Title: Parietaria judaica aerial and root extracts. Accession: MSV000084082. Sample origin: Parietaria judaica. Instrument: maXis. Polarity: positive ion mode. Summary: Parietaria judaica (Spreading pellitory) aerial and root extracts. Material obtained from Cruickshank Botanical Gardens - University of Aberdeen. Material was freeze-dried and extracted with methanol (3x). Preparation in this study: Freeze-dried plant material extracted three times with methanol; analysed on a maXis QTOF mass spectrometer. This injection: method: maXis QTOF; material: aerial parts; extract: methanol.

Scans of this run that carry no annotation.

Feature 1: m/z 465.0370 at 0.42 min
• 112.895 → 11
• 114.892 → 4
• 120.065 → 9
• 122.080 → 16
• 122.924 → 20
• 288.093 → 5
• 381.080 → 100
• 382.083 → 9
• 383.080 → 8
• 419.036 → 8

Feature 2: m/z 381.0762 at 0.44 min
• 112.895 → 9
• 114.892 → 7
• 143.019 → 1
• 160.036 → 2
• 179.982 → 1
• 201.016 → 2
• 203.052 → 22
• 219.027 → 4
• 296.066 → 1
• 381.080 → 100

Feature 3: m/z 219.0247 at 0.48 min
• 100.075 → 21
• 104.106 → 25
• 116.070 → 32
• 128.069 → 26
• 130.064 → 100
• 132.043 → 21
• 170.997 → 21
• 175.087 → 28
• 217.106 → 21
• 219.028 → 21

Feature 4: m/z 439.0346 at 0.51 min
• 96.921 → 65
• 98.918 → 16
• 98.974 → 20
• 112.895 → 24
• 158.995 → 12
• 201.024 → 11
• 321.065 → 18
• 365.106 → 100
• 366.110 → 21
• 381.079 → 38

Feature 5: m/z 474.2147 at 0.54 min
• 116.033 → 7
• 130.086 → 49
• 131.090 → 3
• 132.101 → 88
• 133.060 → 100
• 133.105 → 6
• 134.044 → 11

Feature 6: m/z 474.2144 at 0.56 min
• 116.033 → 5
• 130.086 → 44
• 132.102 → 100
• 133.060 → 71
• 133.105 → 7
• 134.044 → 7
• 145.049 → 3

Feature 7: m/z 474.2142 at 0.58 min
• 130.085 → 27
• 132.101 → 100
• 133.060 → 55
• 133.106 → 7
• 134.044 → 4
• 136.062 → 3
• 166.086 → 3

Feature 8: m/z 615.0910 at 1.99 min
• 157.010 → 14
• 163.039 → 17
• 164.042 → 4
• 185.021 → 9
• 317.027 → 4
• 319.043 → 100
• 320.046 → 14

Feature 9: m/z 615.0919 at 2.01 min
• 157.010 → 14
• 163.039 → 19
• 164.042 → 4
• 185.021 → 9
• 317.027 → 7
• 319.043 → 100
• 320.046 → 14

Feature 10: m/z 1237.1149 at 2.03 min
• 163.039 → 100
• 350.980 → 30
• 377.982 → 81
• 378.989 → 100
• 394.985 → 29
• 510.995 → 30
• 645.017 → 30
• 646.025 → 46
• 647.031 → 59
• 940.063 → 28

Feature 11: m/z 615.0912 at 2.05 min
• 157.010 → 14
• 163.039 → 19
• 164.042 → 4
• 185.021 → 11
• 317.027 → 10
• 319.043 → 100
• 320.046 → 14

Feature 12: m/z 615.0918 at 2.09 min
• 157.010 → 17
• 163.039 → 19
• 164.042 → 4
• 185.021 → 12
• 317.027 → 8
• 319.043 → 100
• 320.046 → 14

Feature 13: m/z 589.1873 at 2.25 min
• 99.007 → 19
• 99.043 → 22
• 119.048 → 14
• 127.039 → 21
• 147.044 → 82
• 215.055 → 37
• 359.097 → 100
• 377.108 → 74
• 378.112 → 13
• 589.194 → 15

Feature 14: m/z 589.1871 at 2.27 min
• 99.007 → 17
• 99.043 → 32
• 117.054 → 14
• 119.048 → 14
• 127.038 → 22
• 147.044 → 78
• 215.055 → 58
• 359.098 → 100
• 360.101 → 19
• 377.108 → 71

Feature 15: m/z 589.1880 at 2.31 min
• 97.027 → 15
• 99.043 → 42
• 119.049 → 22
• 127.038 → 18
• 145.049 → 22
• 147.044 → 100
• 215.055 → 51
• 359.098 → 75
• 360.101 → 15
• 377.108 → 61

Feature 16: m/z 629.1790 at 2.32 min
• 119.048 → 4
• 145.049 → 2
• 147.044 → 24
• 157.009 → 3
• 169.025 → 3
• 177.057 → 2
• 303.048 → 8
• 347.012 → 5
• 367.984 → 2
• 629.184 → 100

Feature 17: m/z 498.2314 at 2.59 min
• 100.111 → 100
• 101.115 → 6
• 110.070 → 15
• 136.050 → 6
• 136.075 → 3
• 489.721 → 10
• 490.223 → 5
• 498.235 → 17

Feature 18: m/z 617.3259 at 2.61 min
• 134.097 → 7
• 147.043 → 8
• 177.053 → 7
• 219.101 → 8
• 416.218 → 11
• 489.270 → 33
• 540.007 → 6
• 585.305 → 7
• 613.340 → 13
• 617.329 → 100

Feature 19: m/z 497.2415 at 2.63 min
• 100.111 → 100
• 101.114 → 6
• 110.070 → 12
• 136.050 → 3
• 489.722 → 4
• 497.245 → 19

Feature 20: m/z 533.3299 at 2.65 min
• 100.111 → 100
• 101.114 → 12
• 122.080 → 4
• 147.044 → 5
• 191.142 → 4
• 533.334 → 23

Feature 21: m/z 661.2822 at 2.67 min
• 120.080 → 68
• 188.092 → 24
• 577.244 → 49
• 578.248 → 20
• 589.244 → 22
• 607.255 → 100
• 608.259 → 52
• 625.264 → 27
• 643.277 → 19
• 661.287 → 22

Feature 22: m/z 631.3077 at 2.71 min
• 133.088 → 7
• 148.112 → 100
• 149.115 → 10
• 631.312 → 23

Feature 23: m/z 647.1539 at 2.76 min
• 103.054 → 4
• 120.080 → 21
• 130.065 → 3
• 131.048 → 9
• 148.075 → 4
• 395.233 → 4
• 645.178 → 4
• 645.327 → 100
• 647.157 → 57

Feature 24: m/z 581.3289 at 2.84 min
• 114.127 → 100
• 115.130 → 10
• 581.333 → 27

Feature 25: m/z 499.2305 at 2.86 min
• 103.053 → 7
• 120.080 → 100
• 121.084 → 8
• 146.096 → 17
• 191.117 → 11
• 217.097 → 20
• 283.144 → 7
• 364.166 → 7
• 456.192 → 10
• 499.235 → 10

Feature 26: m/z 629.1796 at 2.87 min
• 119.048 → 1
• 133.088 → 1
• 147.044 → 8
• 148.047 → 2
• 148.112 → 12
• 149.115 → 1
• 317.066 → 1
• 321.095 → 1
• 465.137 → 1
• 629.184 → 100

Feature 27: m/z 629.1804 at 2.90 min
• 133.088 → 1
• 147.044 → 7
• 148.047 → 2
• 148.112 → 27
• 149.115 → 2
• 317.065 → 3
• 321.095 → 1
• 465.136 → 1
• 629.184 → 100

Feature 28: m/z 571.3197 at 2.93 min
• 134.060 → 14
• 134.096 → 28
• 141.065 → 12
• 141.102 → 11
• 190.122 → 14
• 398.208 → 13
• 443.266 → 58
• 444.268 → 17
• 511.302 → 15
• 571.324 → 100

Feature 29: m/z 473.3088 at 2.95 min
• 131.117 → 5
• 154.159 → 5
• 225.160 → 25
• 338.244 → 19
• 360.227 → 10
• 388.223 → 100
• 389.226 → 17
• 442.270 → 7
• 445.318 → 10
• 473.313 → 43

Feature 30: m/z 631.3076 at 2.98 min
• 133.088 → 6
• 148.112 → 100
• 149.115 → 10
• 629.184 → 14
• 631.312 → 23

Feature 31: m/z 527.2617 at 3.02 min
• 100.111 → 52
• 120.080 → 13
• 136.075 → 6
• 147.043 → 18
• 219.148 → 12
• 245.129 → 9
• 274.151 → 7
• 392.197 → 8
• 499.269 → 9
• 527.265 → 100

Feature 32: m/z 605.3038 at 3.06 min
• 119.048 → 9
• 120.080 → 44
• 130.064 → 11
• 134.060 → 9
• 134.096 → 23
• 147.044 → 100
• 190.123 → 11
• 477.249 → 33
• 478.253 → 12
• 605.308 → 60

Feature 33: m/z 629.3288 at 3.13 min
• 123.116 → 9
• 131.049 → 8
• 147.116 → 21
• 148.112 → 24
• 165.127 → 12
• 267.159 → 16
• 285.170 → 97
• 286.173 → 17
• 303.180 → 7
• 629.333 → 100

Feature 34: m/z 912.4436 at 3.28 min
• 100.111 → 100
• 101.114 → 6
• 912.450 → 60

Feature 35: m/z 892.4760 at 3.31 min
• 114.127 → 100
• 115.130 → 8
• 892.480 → 63

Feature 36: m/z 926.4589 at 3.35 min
• 114.127 → 100
• 115.130 → 7
• 926.466 → 49

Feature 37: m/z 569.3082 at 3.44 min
• 114.127 → 46
• 133.088 → 6
• 148.111 → 100
• 149.115 → 10
• 569.312 → 23

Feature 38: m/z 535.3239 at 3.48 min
• 114.127 → 77
• 115.130 → 6
• 133.088 → 7
• 148.112 → 85
• 149.115 → 9
• 287.175 → 3
• 400.259 → 7
• 490.269 → 3
• 507.333 → 3
• 535.327 → 100

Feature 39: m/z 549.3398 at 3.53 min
• 105.069 → 3
• 120.080 → 8
• 131.049 → 8
• 134.059 → 10
• 141.102 → 3
• 148.075 → 3
• 190.122 → 5
• 202.123 → 4
• 521.348 → 8
• 549.343 → 100

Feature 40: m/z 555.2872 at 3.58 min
• 114.127 → 31
• 120.080 → 51
• 134.096 → 100
• 135.099 → 10
• 148.112 → 23
• 158.117 → 13
• 422.208 → 16
• 551.323 → 80
• 552.326 → 45
• 553.329 → 11

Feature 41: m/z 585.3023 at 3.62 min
• 120.080 → 11
• 131.049 → 4
• 134.059 → 4
• 148.112 → 4
• 555.333 → 7
• 583.328 → 100
• 585.308 → 3

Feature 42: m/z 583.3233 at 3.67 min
• 103.053 → 4
• 120.080 → 29
• 131.048 → 10
• 134.059 → 11
• 148.075 → 4
• 190.123 → 5
• 200.107 → 4
• 202.123 → 4
• 555.333 → 7
• 583.328 → 100

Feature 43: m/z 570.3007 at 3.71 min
• 148.112 → 100
• 149.115 → 10

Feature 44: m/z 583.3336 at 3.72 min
• 120.080 → 49
• 131.048 → 9
• 133.088 → 9
• 134.059 → 9
• 135.067 → 10
• 148.112 → 100
• 149.115 → 9
• 192.102 → 22
• 524.254 → 8
• 583.328 → 23

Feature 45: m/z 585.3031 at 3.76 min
• 120.080 → 44
• 131.048 → 8
• 133.088 → 9
• 134.059 → 8
• 135.067 → 10
• 148.112 → 100
• 149.115 → 10
• 192.102 → 34
• 583.327 → 15
• 585.307 → 62

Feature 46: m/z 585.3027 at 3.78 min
• 120.080 → 46
• 131.048 → 9
• 133.088 → 8
• 134.059 → 8
• 135.067 → 8
• 148.112 → 100
• 149.115 → 10
• 192.102 → 34
• 583.328 → 27
• 585.307 → 66

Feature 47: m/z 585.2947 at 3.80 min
• 105.069 → 7
• 120.080 → 54
• 131.048 → 10
• 133.088 → 9
• 134.060 → 12
• 135.067 → 11
• 148.112 → 100
• 149.115 → 11
• 192.102 → 34
• 583.328 → 61

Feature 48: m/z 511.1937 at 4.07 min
• 265.053 → 10
• 281.068 → 5
• 283.063 → 100
• 284.067 → 13
• 285.064 → 17
• 301.076 → 8
• 466.201 → 5
• 492.181 → 19
• 493.186 → 9
• 511.200 → 12

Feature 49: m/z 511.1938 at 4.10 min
• 227.038 → 4
• 265.053 → 12
• 281.069 → 8
• 283.063 → 100
• 284.066 → 12
• 285.063 → 20
• 301.074 → 23
• 492.182 → 16
• 493.184 → 5
• 511.198 → 12

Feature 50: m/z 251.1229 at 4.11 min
• 115.959 → 22
• 133.105 → 4
• 133.970 → 4
• 135.944 → 4
• 157.103 → 5
• 188.923 → 4
• 229.983 → 5
• 234.101 → 4
• 249.221 → 4
• 251.126 → 100

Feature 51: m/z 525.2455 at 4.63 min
• 120.080 → 73
• 132.080 → 100
• 146.059 → 48
• 158.059 → 36
• 217.133 → 61
• 224.107 → 42
• 243.113 → 80
• 309.124 → 44
• 390.181 → 50
• 525.250 → 55

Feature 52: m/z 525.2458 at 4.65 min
• 105.069 → 28
• 120.080 → 86
• 132.080 → 100
• 158.060 → 40
• 189.139 → 36
• 217.134 → 67
• 224.108 → 45
• 243.113 → 79
• 309.124 → 35
• 525.249 → 50

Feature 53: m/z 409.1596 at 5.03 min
• 105.069 → 2
• 107.085 → 2
• 122.080 → 2
• 407.241 → 69
• 409.162 → 100

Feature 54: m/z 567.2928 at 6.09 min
• 132.080 → 42
• 134.096 → 100
• 146.096 → 22
• 158.060 → 23
• 224.107 → 24
• 293.165 → 33
• 319.144 → 68
• 432.228 → 36
• 454.212 → 41
• 567.297 → 65

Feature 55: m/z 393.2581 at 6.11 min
• 142.078 → 1
• 149.023 → 13
• 150.027 → 1
• 167.033 → 2
• 323.160 → 3
• 390.234 → 2
• 390.255 → 1
• 391.218 → 1
• 391.245 → 8
• 393.261 → 100

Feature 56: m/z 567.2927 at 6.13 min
• 132.080 → 49
• 134.096 → 100
• 146.096 → 33
• 158.060 → 26
• 224.107 → 38
• 293.165 → 36
• 319.144 → 65
• 432.229 → 31
• 454.212 → 27
• 567.296 → 52

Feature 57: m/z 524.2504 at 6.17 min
• 103.053 → 32
• 120.080 → 100
• 131.048 → 95
• 202.122 → 12
• 242.118 → 16
• 278.118 → 11
• 283.144 → 34
• 349.191 → 15
• 377.186 → 13
• 524.254 → 34

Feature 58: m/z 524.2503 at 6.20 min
• 103.053 → 32
• 120.080 → 100
• 121.083 → 11
• 131.048 → 92
• 202.123 → 15
• 242.118 → 18
• 278.117 → 14
• 283.144 → 35
• 349.191 → 12
• 524.254 → 26

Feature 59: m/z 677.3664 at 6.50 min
• 135.002 → 1
• 331.284 → 1
• 332.287 → 1
• 515.319 → 26
• 516.322 → 7
• 517.325 → 2
• 537.303 → 7
• 538.306 → 2
• 542.324 → 3
• 677.372 → 100

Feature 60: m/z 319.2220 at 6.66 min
• 106.085 → 6
• 107.085 → 5
• 107.965 → 5
• 184.888 → 7
• 301.214 → 47
• 302.217 → 8
• 316.194 → 8
• 317.119 → 12
• 317.208 → 10
• 319.224 → 100

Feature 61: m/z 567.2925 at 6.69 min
• 120.080 → 36
• 134.096 → 88
• 146.096 → 13
• 202.122 → 13
• 285.159 → 34
• 420.228 → 33
• 421.231 → 10
• 432.228 → 22
• 539.301 → 23
• 567.296 → 100

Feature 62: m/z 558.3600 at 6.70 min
• 97.027 → 4
• 128.070 → 28
• 140.070 → 12
• 154.049 → 9
• 172.060 → 8
• 378.299 → 9
• 396.311 → 100
• 397.314 → 22
• 398.317 → 4

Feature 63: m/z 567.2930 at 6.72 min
• 120.080 → 38
• 134.096 → 100
• 135.099 → 9
• 146.096 → 12
• 202.122 → 14
• 285.160 → 31
• 420.228 → 19
• 432.228 → 14
• 539.301 → 14
• 567.296 → 60

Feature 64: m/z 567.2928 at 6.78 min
• 120.080 → 28
• 134.096 → 100
• 135.099 → 9
• 146.096 → 12
• 202.122 → 10
• 285.160 → 22
• 420.228 → 15
• 432.227 → 10
• 539.301 → 11
• 567.295 → 51

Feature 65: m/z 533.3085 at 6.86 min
• 134.059 → 14
• 134.096 → 100
• 146.095 → 15
• 202.122 → 17
• 285.160 → 56
• 286.163 → 10
• 398.244 → 27
• 420.228 → 38
• 421.232 → 11
• 533.311 → 60

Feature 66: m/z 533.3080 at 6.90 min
• 134.059 → 13
• 134.096 → 100
• 135.100 → 12
• 146.096 → 14
• 202.123 → 15
• 285.160 → 54
• 398.243 → 17
• 420.228 → 33
• 421.231 → 12
• 533.312 → 59

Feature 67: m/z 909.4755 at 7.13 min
• 335.258 → 4
• 347.095 → 4
• 469.204 → 5
• 519.292 → 6
• 631.257 → 11
• 632.261 → 4
• 681.345 → 25
• 682.349 → 8
• 747.428 → 7
• 909.481 → 100

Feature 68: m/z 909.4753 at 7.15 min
• 335.258 → 4
• 347.095 → 4
• 469.204 → 6
• 519.293 → 7
• 631.257 → 12
• 632.260 → 4
• 681.345 → 25
• 682.348 → 8
• 747.428 → 8
• 909.481 → 100

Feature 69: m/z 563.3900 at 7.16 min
• 119.084 → 26
• 121.100 → 19
• 147.117 → 29
• 261.220 → 19
• 267.159 → 35
• 285.169 → 54
• 335.258 → 100
• 336.263 → 21
• 545.383 → 50
• 546.387 → 20

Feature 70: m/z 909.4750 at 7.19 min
• 347.095 → 7
• 405.136 → 3
• 469.204 → 8
• 519.292 → 4
• 631.257 → 20
• 632.260 → 6
• 681.344 → 17
• 682.348 → 6
• 747.428 → 7
• 909.481 → 100

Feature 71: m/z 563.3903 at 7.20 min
• 95.084 → 38
• 119.084 → 29
• 121.100 → 38
• 147.116 → 54
• 267.159 → 61
• 285.170 → 99
• 335.258 → 100
• 336.261 → 29
• 545.383 → 98
• 546.387 → 26

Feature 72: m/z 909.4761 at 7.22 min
• 335.258 → 3
• 347.095 → 5
• 469.205 → 10
• 519.292 → 4
• 631.257 → 22
• 632.261 → 6
• 681.346 → 17
• 682.349 → 6
• 747.429 → 8
• 909.482 → 100

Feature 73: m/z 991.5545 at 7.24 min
• 347.094 → 4
• 405.136 → 3
• 535.288 → 8
• 697.341 → 35
• 698.344 → 14
• 699.347 → 4
• 829.508 → 6
• 830.511 → 3
• 989.544 → 4
• 991.560 → 100

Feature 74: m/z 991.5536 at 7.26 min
• 347.094 → 3
• 405.137 → 4
• 535.287 → 7
• 697.340 → 34
• 698.344 → 13
• 699.345 → 4
• 829.506 → 5
• 830.509 → 3
• 989.546 → 4
• 991.560 → 100

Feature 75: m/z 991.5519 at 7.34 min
• 347.094 → 4
• 535.288 → 7
• 681.346 → 7
• 697.341 → 29
• 698.344 → 10
• 713.336 → 3
• 829.507 → 6
• 830.511 → 3
• 989.545 → 15
• 991.561 → 100

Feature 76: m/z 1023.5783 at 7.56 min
• 226.952 → 4
• 405.135 → 3
• 519.290 → 4
• 681.346 → 22
• 682.350 → 7
• 745.362 → 18
• 746.365 → 7
• 861.533 → 5
• 862.536 → 4
• 1023.587 → 100

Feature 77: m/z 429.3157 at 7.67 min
• 95.084 → 2
• 158.963 → 13
• 184.888 → 2
• 226.951 → 29
• 311.127 → 2
• 324.326 → 12
• 325.328 → 3
• 408.275 → 7
• 409.278 → 2
• 429.318 → 100

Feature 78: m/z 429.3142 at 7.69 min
• 128.034 → 3
• 158.963 → 16
• 184.888 → 2
• 226.951 → 35
• 291.044 → 2
• 311.125 → 2
• 324.327 → 9
• 325.329 → 3
• 408.273 → 5
• 429.318 → 100

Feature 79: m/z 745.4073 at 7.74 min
• 132.986 → 2
• 135.003 → 2
• 158.964 → 3
• 226.952 → 3
• 249.110 → 8
• 335.261 → 2
• 467.190 → 6
• 519.292 → 10
• 520.296 → 3
• 745.414 → 100

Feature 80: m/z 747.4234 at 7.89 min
• 121.100 → 2
• 127.038 → 2
• 285.168 → 2
• 335.258 → 4
• 469.204 → 6
• 519.292 → 9
• 520.295 → 3
• 545.382 → 2
• 546.386 → 2
• 747.428 → 100

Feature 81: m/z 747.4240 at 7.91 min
• 95.084 → 2
• 147.116 → 3
• 285.169 → 2
• 335.258 → 4
• 336.261 → 2
• 469.204 → 5
• 519.292 → 7
• 520.296 → 2
• 545.385 → 2
• 747.428 → 100

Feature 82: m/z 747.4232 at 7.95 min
• 121.101 → 2
• 147.116 → 2
• 226.950 → 2
• 335.259 → 2
• 336.261 → 2
• 469.204 → 9
• 470.209 → 2
• 519.292 → 6
• 520.295 → 2
• 747.428 → 100

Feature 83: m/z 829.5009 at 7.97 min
• 133.101 → 2
• 158.964 → 2
• 184.072 → 2
• 226.952 → 3
• 535.287 → 30
• 536.290 → 8
• 769.410 → 4
• 770.413 → 2
• 827.490 → 3
• 829.507 → 100

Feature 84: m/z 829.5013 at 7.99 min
• 133.100 → 2
• 158.963 → 3
• 226.952 → 3
• 535.287 → 24
• 536.291 → 7
• 607.308 → 2
• 769.409 → 2
• 770.412 → 2
• 827.489 → 2
• 829.506 → 100

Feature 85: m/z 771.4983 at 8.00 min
• 121.100 → 9
• 158.964 → 17
• 226.951 → 14
• 430.913 → 13
• 498.901 → 8
• 609.450 → 100
• 610.454 → 37
• 611.460 → 11
• 769.410 → 31
• 771.503 → 89

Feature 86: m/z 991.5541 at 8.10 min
• 323.196 → 5
• 519.292 → 5
• 551.283 → 4
• 681.345 → 24
• 682.349 → 8
• 713.335 → 15
• 714.337 → 7
• 829.507 → 7
• 830.510 → 4
• 991.560 → 100

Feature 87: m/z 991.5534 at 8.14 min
• 226.952 → 5
• 323.195 → 7
• 519.290 → 6
• 551.281 → 5
• 681.344 → 25
• 682.349 → 8
• 713.334 → 19
• 714.337 → 8
• 829.504 → 9
• 991.558 → 100

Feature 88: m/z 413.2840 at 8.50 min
• 107.965 → 2
• 119.083 → 2
• 158.963 → 4
• 184.889 → 2
• 216.925 → 6
• 226.953 → 2
• 353.266 → 2
• 369.124 → 2
• 411.163 → 2
• 413.288 → 100

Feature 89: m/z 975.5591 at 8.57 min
• 226.951 → 5
• 325.211 → 5
• 405.137 → 4
• 519.293 → 8
• 681.346 → 31
• 682.350 → 11
• 697.341 → 16
• 698.345 → 5
• 813.513 → 7
• 975.565 → 100

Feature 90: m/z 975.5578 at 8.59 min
• 347.095 → 4
• 405.137 → 4
• 519.293 → 6
• 535.287 → 5
• 681.345 → 27
• 682.349 → 11
• 697.341 → 14
• 698.344 → 6
• 813.513 → 6
• 975.566 → 100

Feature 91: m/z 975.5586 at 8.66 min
• 226.952 → 4
• 405.138 → 4
• 519.294 → 5
• 535.289 → 5
• 681.347 → 19
• 682.351 → 7
• 697.342 → 19
• 698.347 → 7
• 813.514 → 7
• 975.568 → 100

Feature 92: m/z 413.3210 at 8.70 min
• 104.070 → 3
• 105.069 → 2
• 107.968 → 2
• 158.965 → 3
• 184.888 → 2
• 216.922 → 2
• 218.922 → 2
• 226.954 → 2
• 273.031 → 4
• 413.326 → 100

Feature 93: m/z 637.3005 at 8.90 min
• 147.116 → 19
• 158.963 → 30
• 226.952 → 51
• 294.938 → 10
• 337.023 → 48
• 362.926 → 30
• 430.913 → 21
• 581.243 → 35
• 582.246 → 12
• 637.305 → 100

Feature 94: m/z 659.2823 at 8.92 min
• 135.002 → 5
• 158.964 → 11
• 184.888 → 10
• 226.951 → 15
• 320.866 → 4
• 388.851 → 4
• 430.917 → 3
• 456.839 → 4
• 638.308 → 4
• 659.287 → 100

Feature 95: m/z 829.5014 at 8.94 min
• 158.964 → 11
• 216.922 → 6
• 226.951 → 18
• 333.203 → 4
• 519.291 → 11
• 520.294 → 5
• 551.283 → 13
• 556.858 → 4
• 624.846 → 4
• 829.506 → 100

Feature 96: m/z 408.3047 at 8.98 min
• 135.003 → 36
• 136.072 → 13
• 150.088 → 16
• 216.923 → 18
• 236.163 → 28
• 250.178 → 100
• 251.181 → 15
• 266.172 → 25
• 339.159 → 13
• 405.174 → 16

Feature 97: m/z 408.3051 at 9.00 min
• 135.002 → 20
• 150.088 → 15
• 164.104 → 15
• 178.121 → 13
• 206.151 → 15
• 221.176 → 13
• 236.162 → 34
• 250.178 → 100
• 251.181 → 14
• 266.174 → 28

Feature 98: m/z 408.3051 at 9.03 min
• 135.003 → 25
• 164.105 → 16
• 178.120 → 15
• 206.151 → 13
• 236.163 → 31
• 250.178 → 100
• 266.174 → 25
• 339.159 → 22
• 360.323 → 12
• 406.330 → 13

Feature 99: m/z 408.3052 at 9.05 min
• 135.002 → 48
• 150.089 → 19
• 216.923 → 21
• 236.161 → 46
• 250.178 → 100
• 251.181 → 17
• 266.172 → 45
• 339.158 → 37
• 405.172 → 18
• 406.329 → 33

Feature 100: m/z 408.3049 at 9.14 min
• 135.003 → 41
• 164.105 → 28
• 192.135 → 20
• 206.152 → 21
• 236.163 → 41
• 250.178 → 100
• 266.173 → 22
• 339.158 → 27
• 360.325 → 22
• 406.329 → 39
